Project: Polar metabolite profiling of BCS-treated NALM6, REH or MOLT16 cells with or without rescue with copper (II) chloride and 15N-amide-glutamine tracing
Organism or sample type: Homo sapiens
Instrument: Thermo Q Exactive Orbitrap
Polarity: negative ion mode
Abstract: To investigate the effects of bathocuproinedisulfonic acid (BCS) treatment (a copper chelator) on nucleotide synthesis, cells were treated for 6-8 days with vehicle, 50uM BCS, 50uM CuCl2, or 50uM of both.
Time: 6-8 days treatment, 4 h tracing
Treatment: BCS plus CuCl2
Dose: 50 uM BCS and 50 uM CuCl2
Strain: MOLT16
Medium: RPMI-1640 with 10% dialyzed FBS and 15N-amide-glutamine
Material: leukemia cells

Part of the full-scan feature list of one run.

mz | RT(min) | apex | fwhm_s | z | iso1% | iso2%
296.027 | 11.99 | 9.2e5 | 21 | - | - | -
200.967 | 11.99 | 6.4e5 | 15 | - | - | -
110.972 | 11.99 | 5.8e5 | 16 | - | - | -
202.943 | 11.99 | 3.6e5 | 13 | - | - | -
273.007 | 11.99 | 3.3e5 | 12 | - | - | -
88.966 | 11.99 | 3.3e5 | 12 | - | - | -
376.895 | 11.99 | 2.5e5 | 9 | - | - | -
166.976 | 11.99 | 2.1e5 | 12 | - | - | -
270.940 | 11.99 | 2.0e5 | 18 | - | - | -
281.016 | 11.99 | 1.4e5 | 21 | - | - | -
210.973 | 12.02 | 1.1e6 | 15 | - | - | -
265.021 | 12.02 | 4.8e5 | 4 | - | - | -
209.977 | 12.02 | 3.0e5 | 15 | - | - | -
312.944 | 12.02 | 1.5e5 | 11 | - | - | -
287.954 | 12.04 | 2.9e5 | 13 | - | - | -
473.070 | 12.04 | 1.9e5 | 35 | - | - | -
366.928 | 12.04 | 1.7e5 | 14 | 1 | 25 | -
261.073 | 12.04 | 2.2e5 | 12 | - | - | -
203.021 | 12.04 | 1.7e5 | 17 | - | - | -
335.063 | 12.07 | 1.1e6 | 69 | - | - | -
309.047 | 12.07 | 2.1e5 | 21 | - | - | -
151.053 | 12.07 | 1.4e5 | 33 | - | - | -
113.026 | 12.09 | 1.6e5 | 71 | - | - | -
118.944 | 12.14 | 2.5e5 | 14 | - | - | -
216.910 | 12.14 | 1.8e5 | 11 | - | - | -
391.034 | 12.16 | 2.5e5 | 26 | - | - | -
272.042 | 12.16 | 2.0e5 | 14 | - | - | -
96.960 | 12.17 | 1.9e6 | 14 | - | - | -
320.063 | 12.17 | 1.3e6 | 18 | 1 | 12 | -
235.011 | 12.17 | 7.7e5 | 14 | - | - | -
231.016 | 12.17 | 3.8e5 | 15 | - | - | -
594.927 | 12.17 | 2.7e5 | 14 | 1 | 37 | -
611.113 | 12.17 | 2.3e5 | 19 | - | - | -
231.052 | 12.17 | 1.4e5 | 15 | - | - | -
251.963 | 12.19 | 1.1e6 | 16 | - | - | -
112.990 | 12.19 | 3.2e5 | 30 | - | - | -
442.018 | 12.19 | 2.4e5 | 20 | - | - | -
304.983 | 12.19 | 1.7e5 | 11 | - | - | -
504.932 | 12.22 | 1.7e6 | 16 | 1 | 34 | 20
186.006 | 12.22 | 5.7e5 | 17 | - | - | -
390.983 | 12.22 | 5.5e5 | 39 | 1 | 18 | -
402.996 | 12.22 | 3.4e5 | 18 | - | - | -
252.462 | 12.22 | 3.0e5 | 12 | 2 | 48 | -
111.022 | 12.22 | 1.6e5 | 29 | - | - | -
389.986 | 12.22 | 1.5e5 | 24 | - | - | -
177.006 | 12.22 | 1.5e5 | 23 | - | - | -
138.972 | 12.22 | 1.5e5 | 14 | - | - | -
392.905 | 12.24 | 2.2e5 | 18 | - | - | -
133.016 | 12.24 | 1.3e6 | 37 | - | - | -
142.016 | 12.24 | 2.9e5 | 23 | - | - | -
103.004 | 12.24 | 2.8e5 | 51 | - | - | -
174.042 | 12.24 | 2.2e5 | 15 | - | - | -
108.005 | 12.24 | 1.5e5 | 35 | - | - | -
351.039 | 12.24 | 1.5e5 | 11 | 1 | 26 | -
440.050 | 12.24 | 1.4e5 | 9 | - | - | -
318.047 | 12.26 | 3.0e5 | 15 | - | - | -
316.032 | 12.27 | 1.9e5 | 14 | 1 | 19 | -
220.047 | 12.27 | 1.5e5 | 11 | - | - | -
365.037 | 12.29 | 3.7e5 | 15 | - | - | -
198.005 | 12.29 | 1.7e6 | 50 | 1 | 9 | -
305.063 | 12.29 | 2.9e5 | 12 | 1 | 14 | -
124.018 | 12.29 | 2.7e5 | 14 | - | - | -
125.026 | 12.29 | 2.4e5 | 23 | - | - | -
197.978 | 12.29 | 2.2e5 | 23 | - | - | -
264.037 | 12.29 | 1.6e5 | 12 | - | - | -
244.047 | 12.32 | 5.2e5 | 12 | 1 | 10 | -
123.011 | 12.32 | 2.4e5 | 35 | - | - | -
168.992 | 12.32 | 1.5e5 | 17 | - | - | -
338.990 | 12.34 | 1.8e6 | 20 | - | - | -
294.994 | 12.34 | 1.9e5 | 19 | - | - | -
212.990 | 12.34 | 1.6e5 | 15 | - | - | -
232.926 | 12.37 | 1.8e5 | 6 | - | - | -
309.993 | 12.37 | 1.4e5 | 14 | - | - | -
388.967 | 12.40 | 2.8e5 | 15 | - | - | -
604.072 | 12.40 | 1.9e5 | 14 | 1 | 25 | -
310.989 | 12.42 | 6.3e5 | 14 | - | - | -
361.053 | 12.42 | 1.4e5 | 14 | - | - | -
360.972 | 12.42 | 1.4e5 | 24 | - | - | -
87.009 | 12.45 | 6.8e5 | 12 | - | - | -
426.071 | 12.45 | 2.8e5 | 25 | 1 | 18 | -
197.979 | 12.45 | 2.7e5 | 18 | - | - | -
112.990 | 12.45 | 1.4e5 | 6 | - | - | -
477.101 | 12.47 | 2.2e5 | 15 | 1 | 25 | -
201.042 | 12.47 | 1.8e5 | 17 | - | - | -
505.042 | 12.47 | 1.6e5 | 26 | - | - | -
482.977 | 12.50 | 2.3e5 | 19 | - | - | -
333.047 | 12.50 | 2.2e5 | 30 | - | - | -
219.016 | 12.50 | 1.8e5 | 21 | - | - | -
108.005 | 12.50 | 1.7e5 | 9 | - | - | -
503.947 | 12.52 | 5.0e5 | 17 | 1 | 32 | -
251.471 | 12.52 | 8.9e5 | 15 | 2 | 26 | -
336.067 | 12.52 | 1.4e5 | 59 | - | - | -
116.985 | 12.55 | 1.5e6 | 33 | - | - | -
481.978 | 12.55 | 1.3e6 | 17 | - | - | -
382.064 | 12.55 | 5.7e5 | 17 | 1 | 13 | -
363.039 | 12.55 | 4.6e5 | 23 | - | - | -
274.058 | 12.55 | 3.3e5 | 16 | 1 | 11 | -
449.058 | 12.55 | 1.9e5 | 21 | - | - | -
115.078 | 12.55 | 1.6e5 | 77 | - | - | -
402.012 | 12.55 | 1.5e5 | 18 | - | - | -
